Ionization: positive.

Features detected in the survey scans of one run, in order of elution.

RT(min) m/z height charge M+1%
2.16 136.060 8.1e0 - -
2.17 333.176 7.0e0 - -
2.19 130.969 4.2e1 - -
2.20 568.141 4.5e1 - -
2.21 128.953 4.6e1 - -
2.22 123.048 8.1e0 - -
2.22 413.057 7.1e0 - -
2.22 186.963 3.0e1 - -
2.24 111.021 2.2e1 - -
2.25 491.213 1.5e1 - -
2.26 177.104 1.2e1 - -
2.27 296.133 1.8e1 - -
2.27 166.085 1.5e1 - -
2.27 120.086 8.1e0 - -
2.28 158.006 1.5e1 - -
2.28 192.087 8.1e0 - -
2.29 181.064 3.3e1 - -
2.29 356.018 1.5e1 - -
2.29 418.131 8.1e0 - -
2.30 140.046 1.2e1 - -
2.30 112.018 1.1e1 - -
2.30 540.123 6.1e0 - -
2.31 303.141 1.6e1 - -
2.32 189.126 4.7e1 - -
2.33 186.962 2.3e1 - -
2.33 158.002 1.2e1 - -
2.36 171.997 7.8e0 - -
2.36 116.072 7.1e0 - -
2.36 117.939 6.1e0 - -
2.37 102.091 1.0e1 - -
2.37 115.967 9.1e0 - -
2.37 142.968 8.1e0 - -
2.38 112.963 1.1e1 - -
2.38 217.160 4.4e1 - -
2.40 130.967 5.1e1 - -
2.40 154.999 1.1e1 - -
2.40 130.007 8.1e0 - -
2.40 100.507 7.1e0 - -
2.41 350.100 9.1e0 - -
2.42 121.087 3.0e1 - -
